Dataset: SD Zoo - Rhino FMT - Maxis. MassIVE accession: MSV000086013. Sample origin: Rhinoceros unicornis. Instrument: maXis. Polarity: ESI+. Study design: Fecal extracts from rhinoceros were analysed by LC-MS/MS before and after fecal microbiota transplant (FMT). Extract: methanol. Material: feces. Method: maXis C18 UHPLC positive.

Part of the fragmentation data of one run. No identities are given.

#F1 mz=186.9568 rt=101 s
  peak_mz Rel. Int.
 162.0565       100
 144.0444        38
 116.0492        19
  89.0396         5
 156.9747         5
  97.9921         5
 136.9532         5

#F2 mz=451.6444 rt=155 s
  peak_mz Rel. Int.
 204.0884       100
 205.0906        13
  97.0289        12
 168.0656         8
 242.0674         5
 177.0746         5
 196.0606         4
 210.0149         3
 130.0504         3

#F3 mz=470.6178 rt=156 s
  peak_mz Rel. Int.
 204.0890       100
 205.0734        14
 205.0934        12
 364.0486        11
 316.0330        10
  97.0303         9
 298.0248         7
 382.0701         6
 201.0538         6
 442.0566         6

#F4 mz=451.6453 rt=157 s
  peak_mz Rel. Int.
 204.0879       100
  97.0280        12
 168.0676        11
 196.0596        11
 205.0880        10
 237.1222         5
 210.0189         5
 214.0706         4
  84.0449         4
 242.0671         4

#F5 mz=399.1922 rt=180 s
  peak_mz Rel. Int.
 162.0924       100
 231.1501        34
 105.0345        20
 163.0950        13
 172.0785         6
 152.0724         5
 114.0544         5

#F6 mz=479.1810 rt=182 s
  peak_mz Rel. Int.
 477.2325       100
 107.0493        21
 444.1451        14
 230.0808        13
 338.1008        12
 139.0412        11
 257.0833         8
 247.1072         7
 336.1212         6
 188.0727         5

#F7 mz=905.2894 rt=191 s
  peak_mz Rel. Int.
 905.2859       100
 123.0487         2
 283.1182         1

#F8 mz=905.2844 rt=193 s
  peak_mz Rel. Int.
 905.2864       100
 903.2686        32
 177.0586         3
 181.0478         3
 879.2336         3

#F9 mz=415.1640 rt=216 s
  peak_mz Rel. Int.
 245.0698       100
 263.0810        79
 227.0597        66
 246.0740        17
 264.0809        14
 287.1649         9
 209.0467         9
 228.0631         8
 415.1608         6
 153.0224         6

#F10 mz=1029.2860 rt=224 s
  peak_mz Rel. Int.
 387.0756       100
 699.1741        98
 700.1779        40
 369.0659        31
 388.0795        20
 701.1784        12
 370.0680         6
 343.0882         3
 389.0823         3

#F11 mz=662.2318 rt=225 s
  peak_mz Rel. Int.
 295.0967       100
 267.1022        23
 296.0994        17
 313.1067        11
 249.0919         6
 268.1041         4
 297.1038         3

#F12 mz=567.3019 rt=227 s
  peak_mz Rel. Int.
 567.2972       100
 564.2916        16
 564.7853         9
 387.0771         7
 565.2922         7
 353.1003         6
 393.2144         6
 437.2350         6
 349.1852         5
 133.0858         5

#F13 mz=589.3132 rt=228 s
  peak_mz Rel. Int.
 589.3113       100
 586.3036        17
 586.8076        14
 587.3043        10
  89.0605         6
 133.0859         6
 587.8060         4
 243.1216         3
 349.1761         3
 305.1543         3

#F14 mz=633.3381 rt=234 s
  peak_mz Rel. Int.
 633.3378       100
 630.3278        22
 333.0645        14
 630.8305        11
 305.1515         7
 133.0875         7
 321.1364         6
 323.1479         5
 437.2420         5
  89.0615         4

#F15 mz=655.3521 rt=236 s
  peak_mz Rel. Int.
 655.3533       100
 652.3425        16
 652.8434        14
 133.0874         9
 653.3431         5
  89.0608         4
 437.2385         3
 333.0654         3
 177.1113         3
 269.0735         2

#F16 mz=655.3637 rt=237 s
  peak_mz Rel. Int.
 133.0861       100
  89.0613        50
 177.1141        49
 652.3461        47
 653.3445        31
 239.1479        25
 652.8379        21
 134.0930        17
 113.0592        16
 277.0967        15

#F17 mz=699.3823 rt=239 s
  peak_mz Rel. Int.
 699.3766       100
 696.3665        16
 696.8727        13
 697.3655         5
  89.0600         4
 133.0859         4
 481.2638         3
 437.2342         3
 525.2838         3
 177.1132         3

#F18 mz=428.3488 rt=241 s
  peak_mz Rel. Int.
 428.3488       100
 225.1097        46
 199.1811        22
 277.1009        18
 369.3156        15
 411.1971        14
 147.0468        12
 241.0751        12
 261.1117        11
 114.0906        11

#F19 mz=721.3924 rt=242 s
  peak_mz Rel. Int.
 721.3901       100
 718.3781        13
 133.0863         9
 718.8781         9
  89.0609         9
 525.2875         5
 331.1776         4
 177.1111         4
 719.3865         4
 305.1595         4

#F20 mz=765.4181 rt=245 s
  peak_mz Rel. Int.
 765.4163       100
 762.4071        19
 133.0841        10
 762.9127         6
  89.0603         6
 763.4083         6
 123.0430         5
 153.0561         3
 349.1780         3
 393.2107         3

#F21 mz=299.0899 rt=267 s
  peak_mz Rel. Int.
 239.0712       100
 107.0493        29
 145.0662        19
 133.0656        17
 123.0699         8
 253.0815         7
 240.0754         7
 159.1159         7
 135.0449         6
 182.0898         6

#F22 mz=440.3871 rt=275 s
  peak_mz Rel. Int.
 440.3865       100
 310.2755        39
 185.1661        22
 114.0902        18
 251.1203        14
 123.0430        12
 438.2042        11
 109.0996        10
 237.1076        10
 311.2789         9

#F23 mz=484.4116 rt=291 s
  peak_mz Rel. Int.
 484.4150       100
 420.3583        14
 114.0921        13
 199.1810        12
 425.3757        10
 216.2061         8
 237.1124         8
 396.3481         8
 378.3327         7
 133.0654         7

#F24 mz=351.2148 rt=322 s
  peak_mz Rel. Int.
 351.2143       100
 133.1015        11
 293.1377         8
 349.1839         6
 276.1949         6
 223.0983         4
 117.0707         4

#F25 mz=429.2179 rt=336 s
  peak_mz Rel. Int.
 429.2188       100
 123.0827        11
 123.0424        10
 133.0657         7
 109.0648         7
 145.1021         6
 285.2439         6
 149.0978         6
 138.0626         6
 426.2526         6

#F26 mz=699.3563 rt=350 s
  peak_mz Rel. Int.
 699.3566       100
 697.3561         8
 123.0425         8
 197.0789         6
 697.4611         5
 311.1456         5
 221.1144         4
 193.0831         4
 537.3043         4
 538.3156         4

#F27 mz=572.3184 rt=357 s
  peak_mz Rel. Int.
 569.2729       100
 570.2775        61
 299.2582        54
 158.0830        31
 123.0399        18
 311.1307        14
 176.0916        13
 300.2634        13
 137.0585        11
 209.0798        10

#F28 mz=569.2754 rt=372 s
  peak_mz Rel. Int.
 569.2764       100
 567.2653        28
 237.1094         8
 123.0421         6
 383.1938         6
 523.2440         5
 213.0761         5
 223.0935         4
 541.2789         4
 267.1234         4

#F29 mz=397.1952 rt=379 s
  peak_mz Rel. Int.
 397.1990       100
 209.0761        17
 311.1424         9
 123.0799         8
  95.0858         8
 191.0694         8
 193.0871         8
 269.1361         7
 223.0928         7
 223.1282         6

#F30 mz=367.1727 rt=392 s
  peak_mz Rel. Int.
 365.2680       100
 347.2567        14
 237.1177        11
 175.1116        11
 309.1342        11
 123.0406         8
 179.0700         8
 365.1921         7
 111.0845         7
 197.0782         6

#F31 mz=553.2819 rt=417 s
  peak_mz Rel. Int.
 551.2646       100
 553.2832        96
 522.2244        28
 551.3565        17
 523.2277        17
 523.2734         9
 479.2776         6
 123.0416         6
 507.2400         5
 524.2509         5

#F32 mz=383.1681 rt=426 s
  peak_mz Rel. Int.
 373.2270       100
 355.2181        88
 255.1185        76
  95.0852        71
 237.1090        68
 251.1299        59
 123.0417        58
 123.0819        54
 135.1174        50
 121.0629        47

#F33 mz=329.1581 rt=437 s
  peak_mz Rel. Int.
 327.3811       100
 326.3781        62
 186.2207        28
 187.2268        19
 123.0404        11
 183.0643         8
  97.0658         6
 163.8889         5
 197.0812         5
 184.2053         5

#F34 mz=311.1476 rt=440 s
  peak_mz Rel. Int.
 309.3278       100
 251.1298        11
 179.0689        10
 123.0838         9
  81.0685         9
 121.0635         7
 309.1658         7
 237.1080         7
 181.0815         7
 137.0966         6

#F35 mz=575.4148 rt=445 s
  peak_mz Rel. Int.
 575.4149       100
 123.0430         8
 237.1117         5
 295.1514         5
 181.0819         4
 139.0735         3
 573.4120         3
 251.1275         3
 195.1006         3
 233.1123         3

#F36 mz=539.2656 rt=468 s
  peak_mz Rel. Int.
 539.2657       100
 480.2578         3
 495.2771         3
 181.0826         3
 237.1086         3
 123.0423         3
 537.3036         3
 295.1494         2
 279.1221         2
 510.2266         2

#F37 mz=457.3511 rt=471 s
  peak_mz Rel. Int.
 457.3514       100
 137.0568        13
 197.0786         9
 123.0441         8
 165.0513         8
 163.1505         7
 209.0795         7
 123.0832         6
 183.0677         6
 121.0620         6

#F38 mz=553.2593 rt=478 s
  peak_mz Rel. Int.
 553.2573       100
 551.2634        14
 195.0995        10
 177.0922         8
 197.0760         7
 193.0843         6
 251.1277         5
 209.0802         5
 235.1302         5
 311.1462         5

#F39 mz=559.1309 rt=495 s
  peak_mz Rel. Int.
 559.1319       100
 123.0425        14
 137.0585         7
 295.1494         6
 557.2825         5
 223.0949         4
 557.3875         4
 209.0775         4
 237.1088         4
 179.0707         4

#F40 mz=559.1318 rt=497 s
  peak_mz Rel. Int.
 559.1293       100
 123.0409        18
 557.2523        18
 181.0842        14
 295.1499        13
 195.1031        10
 237.1145         9
 137.0579         9
 271.1216         7
 209.0804         7

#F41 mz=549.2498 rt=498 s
  peak_mz Rel. Int.
 549.2472       100
 195.1013        13
 123.0438        10
 197.0776         9
 547.2815         7
 478.2430         7
 323.1457         7
 503.2437         7
 211.0964         6
 209.0788         6

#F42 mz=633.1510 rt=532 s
  peak_mz Rel. Int.
 633.1502       100
 329.1578        27
 123.0414        14
 137.0556        10
 197.0783        10
 295.1522        10
 181.0860         9
 631.3243         9
 195.1019         9
 237.1108         8

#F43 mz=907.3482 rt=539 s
  peak_mz Rel. Int.
 907.3472       100
 209.0797         6
 123.0447         4
 323.1465         4
 499.2589         4
 283.1123         3
 226.9514         3
 351.1497         3
 401.1733         3
 365.2290         3

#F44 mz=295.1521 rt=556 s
  peak_mz Rel. Int.
 237.1082       100
 179.0684        78
 295.1518        34
 123.0419        25
 235.0962        21
 293.1357        20
 195.0994        16
 238.1132        10
 180.0724         8
 163.0762         7

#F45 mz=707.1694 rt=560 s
  peak_mz Rel. Int.
 707.1683       100
 211.0928         3
 123.0432         3
 137.0559         3
 237.1084         3
 209.0753         3
 223.0920         3
 357.0736         3
 235.1303         3
 356.0681         3

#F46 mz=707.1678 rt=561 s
  peak_mz Rel. Int.
 707.1683       100
 237.1103         4
 705.3810         4
 123.0420         4
 223.0941         3
 181.0846         3
 387.2013         3
 255.1246         3
 385.1809         3
 193.0845         3

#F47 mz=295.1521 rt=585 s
  peak_mz Rel. Int.
 179.0684       100
 237.1105        87
 235.0940        26
 195.0996        23
 123.0408        18
 295.1538        18
 293.1374        17
 235.1290        17
 238.1144        11
 180.0726        10

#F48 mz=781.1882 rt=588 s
  peak_mz Rel. Int.
 781.1885       100
 237.1082         7
 123.0426         6
 197.0808         6
 255.1208         6
 137.0579         5
 295.1561         5
 385.1841         5
 323.1445         5
 193.0780         5

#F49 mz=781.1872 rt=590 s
  peak_mz Rel. Int.
 781.1866       100
 197.0790        26
 123.0425        20
 237.1111        19
 295.1520        17
 181.0831        14
 137.0564        13
 226.9500        13
 253.1083        12
 385.1787        12

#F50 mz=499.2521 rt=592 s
  peak_mz Rel. Int.
 237.1098       100
 123.0421        88
 181.0832        79
 195.1008        67
 251.1257        49
 295.1537        45
 179.0690        39
 255.1215        36
 197.0790        30
 137.0580        29

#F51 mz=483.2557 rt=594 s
  peak_mz Rel. Int.
 237.1111       100
 295.1516        75
 123.0424        64
 195.0988        60
 181.0833        51
 481.2673        44
 137.0584        43
 223.0927        39
 235.1319        36
 179.0684        36

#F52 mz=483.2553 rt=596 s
  peak_mz Rel. Int.
 237.1096       100
 123.0427        69
 181.0843        60
 235.1304        47
 179.0692        38
 295.1541        37
 481.2729        36
 195.1019        33
 251.1252        30
 197.0764        28

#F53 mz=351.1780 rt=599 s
  peak_mz Rel. Int.
 293.1357       100
 235.0942        76
 351.1764        56
 237.1089        23
 179.0680        20
 181.0856        16
 193.0844        16
 294.1382        15
 223.0961        15
 349.1888        14

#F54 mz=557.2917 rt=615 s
  peak_mz Rel. Int.
 123.0425       100
 237.1109        74
 181.0833        66
 295.1519        55
 197.0779        51
 195.0994        46
 557.2930        42
 177.0896        36
 251.1236        36
 235.1309        33

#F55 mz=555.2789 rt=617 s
  peak_mz Rel. Int.
 237.1108       100
 123.0423        91
 181.0847        62
 553.2960        53
 195.1002        53
 197.0769        49
 295.1505        48
 251.1240        47
 193.0832        45
 209.0794        44

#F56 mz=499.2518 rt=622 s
  peak_mz Rel. Int.
 237.1105       100
 195.0992        76
 123.0430        75
 181.0846        67
 295.1529        61
 179.0686        49
 235.1307        38
 209.0778        38
 311.1453        34
 197.0784        34

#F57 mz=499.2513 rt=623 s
  peak_mz Rel. Int.
 237.1098       100
 123.0419        95
 181.0842        57
 137.0576        46
 195.0997        46
 295.1509        45
 193.0845        42
 251.1243        30
 235.1320        30
 255.1183        30

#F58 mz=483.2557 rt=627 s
  peak_mz Rel. Int.
 237.1096       100
 123.0419        92
 295.1517        69
 181.0844        53
 195.0975        36
 179.0677        32
 137.0582        29
 251.1243        29
 235.1312        28
 481.2774        28

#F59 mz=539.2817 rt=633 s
  peak_mz Rel. Int.
 237.1103       100
 295.1501        66
 123.0423        63
 181.0844        53
 195.0998        53
 539.2809        33
 293.1354        33
 137.0575        31
 353.1966        28
 200.9528        27

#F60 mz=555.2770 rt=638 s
  peak_mz Rel. Int.
 123.0412       100
 181.0842        76
 237.1094        76
 195.0987        74
 295.1536        64
 251.1239        48
 193.0863        42
 226.9526        39
 137.0580        38
 179.0686        35

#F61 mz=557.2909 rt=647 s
  peak_mz Rel. Int.
 237.1092       100
 181.0826        78
 123.0423        58
 195.0998        56
 197.0773        52
 137.0578        50
 295.1521        48
 209.0784        44
 311.1441        43
 251.1249        42

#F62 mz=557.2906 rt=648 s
  peak_mz Rel. Int.
 123.0420       100
 237.1100        88
 295.1513        67
 195.0991        53
 181.0840        50
 251.1265        37
 137.0594        36
 235.1298        34
 226.9509        33
 555.2766        33

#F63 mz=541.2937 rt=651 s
  peak_mz Rel. Int.
 237.1101       100
 295.1516        96
 123.0410        83
 181.0837        77
 195.0993        71
 209.0797        47
 223.0954        46
 353.1945        45
 539.2819        44
 541.2999        40

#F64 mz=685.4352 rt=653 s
  peak_mz Rel. Int.
 685.4346       100
 123.0418         4
 137.0587         3
 369.1888         3
 209.0780         3
 237.1117         3
 329.1580         3
 381.1868         3
 323.1488         3
 181.0847         3

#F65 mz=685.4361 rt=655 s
  peak_mz Rel. Int.
 685.4363       100
 237.1101         3
 195.0985         2
 197.0794         2
 181.0836         2
 226.9530         2
 381.1893         2
 123.0413         2
 209.0782         2
 367.1746         1

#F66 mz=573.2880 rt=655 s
  peak_mz Rel. Int.
 123.0423       100
 237.1119        70
 181.0831        69
 195.0999        51
 255.1208        49
 137.0574        41
 295.1517        39
 197.0790        36
 573.2961        31
 251.1267        29

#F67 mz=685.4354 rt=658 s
  peak_mz Rel. Int.
 685.4355       100
 123.0419         2
 137.0570         1
 237.1088         1
 369.1866         1
 195.1005         1
 181.0838         1
 197.0794         1
 329.1596         1
 226.9508         1

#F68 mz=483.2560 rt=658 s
  peak_mz Rel. Int.
 237.1106       100
 295.1520        52
 123.0423        48
 195.0985        44
 181.0840        41
 179.0685        30
 193.0844        29
 251.1252        28
 137.0578        26
 481.2694        23

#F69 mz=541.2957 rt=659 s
  peak_mz Rel. Int.
 237.1109       100
 295.1523        76
 541.2944        59
 123.0423        57
 137.0589        51
 195.0972        50
 539.2822        50
 251.1259        43
 181.0839        40
 197.0807        38

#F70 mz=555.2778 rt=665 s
  peak_mz Rel. Int.
 123.0419       100
 237.1101        73
 181.0852        62
 295.1507        49
 251.1264        36
 195.1000        33
 197.0795        32
 137.0589        32
 158.9646        31
 226.9515        30

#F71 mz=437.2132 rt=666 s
  peak_mz Rel. Int.
 237.1098       100
 123.0428        83
 209.0791        59
 437.2156        42
 179.0674        35
 181.0826        34
 195.0972        29
 267.1197        29
 435.1981        28
 251.1258        26

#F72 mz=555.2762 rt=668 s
  peak_mz Rel. Int.
 237.1082       100
 123.0424        92
 181.0837        62
 295.1497        51
 195.0994        51
 197.0805        47
 251.1252        41
 311.1474        41
 223.0939        38
 555.2728        36

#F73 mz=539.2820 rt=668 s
  peak_mz Rel. Int.
 282.2794       100
 123.0425        23
 237.1091        22
 283.2839        21
 281.2950        20
 299.3066        19
 295.1536        17
 195.1010        16
 181.0857        15
 137.0575        14

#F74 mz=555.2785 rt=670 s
  peak_mz Rel. Int.
 237.1102       100
 123.0419        86
 181.0836        62
 295.1526        61
 195.0996        56
 137.0570        52
 209.0778        52
 311.1458        48
 251.1259        47
 197.0793        41

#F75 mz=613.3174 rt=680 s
  peak_mz Rel. Int.
 123.0426       100
 237.1096        90
 181.0829        67
 311.1460        66
 295.1525        45
 209.0780        40
 195.0998        39
 613.3173        39
 197.0774        38
 251.1260        37

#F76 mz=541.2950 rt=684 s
  peak_mz Rel. Int.
 237.1103       100
 123.0422        91
 195.0983        78
 295.1515        74
 181.0844        66
 283.2819        57
 235.1314        42
 541.2941        39
 539.2818        38
 193.0848        36

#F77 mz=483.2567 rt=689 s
  peak_mz Rel. Int.
 123.0423       100
 237.1111       100
 295.1520        75
 195.0993        70
 181.0833        55
 235.1316        48
 137.0589        40
 483.2585        39
 193.0837        34
 209.0768        33

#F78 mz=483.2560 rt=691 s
  peak_mz Rel. Int.
 237.1100       100
 123.0417        72
 181.0834        62
 295.1498        62
 195.0992        52
 209.0785        37
 223.0934        35
 137.0570        34
 251.1265        33
 481.2392        32

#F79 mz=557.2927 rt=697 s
  peak_mz Rel. Int.
 123.0425       100
 181.0844        99
 237.1096        79
 311.1479        54
 295.1519        52
 195.1003        48
 137.0566        47
 197.0783        46
 557.2943        36
 255.1178        32

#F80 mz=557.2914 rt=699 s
  peak_mz Rel. Int.
 123.0418       100
 181.0846        84
 237.1103        69
 295.1496        55
 195.1000        51
 197.0783        47
 251.1273        45
 137.0574        44
 158.9643        40
 211.0928        34

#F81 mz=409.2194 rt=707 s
  peak_mz Rel. Int.
 237.1108       100
 179.0686        63
 409.2195        48
 351.1782        44
 407.2040        36
 223.0944        34
 123.0421        33
 195.0984        33
 179.1047        30
 163.0732        23

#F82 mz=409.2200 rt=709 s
  peak_mz Rel. Int.
 237.1110       100
 179.0684        60
 409.2162        33
 351.1763        31
 123.0419        31
 223.0952        27
 195.0996        27
 181.0842        25
 209.0781        24
 177.0884        17

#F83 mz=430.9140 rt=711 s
  peak_mz Rel. Int.
 158.9641       100
  90.9775        71
 226.9514        32
 209.0793        31
 123.0418        30
 237.1099        17
 375.2180        17
 295.1136        16
 223.0925        12
 195.0990        11

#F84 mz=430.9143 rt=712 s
  peak_mz Rel. Int.
 158.9644       100
  90.9775        76
 226.9529        26
 237.1101        22
 123.0415        20
 197.0804        18
 181.0817        15
 209.0791        13
 195.0970        13
 295.1167        12

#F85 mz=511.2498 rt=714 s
  peak_mz Rel. Int.
 123.0419       100
 237.1102        68
 209.0790        49
 195.0983        38
 267.1185        37
 181.0835        34
 509.2658        34
 251.1242        33
 295.1514        32
 137.0588        32

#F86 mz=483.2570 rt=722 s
  peak_mz Rel. Int.
 237.1112       100
 123.0419        76
 295.1504        64
 181.0835        55
 179.0693        51
 195.1011        46
 483.2572        45
 223.0945        43
 251.1269        41
 193.0830        41

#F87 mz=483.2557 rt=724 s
  peak_mz Rel. Int.
 237.1097       100
 123.0416        77
 295.1505        56
 181.0838        52
 223.0946        50
 195.0993        47
 481.2700        43
 179.0667        39
 483.2608        36
 351.1801        30
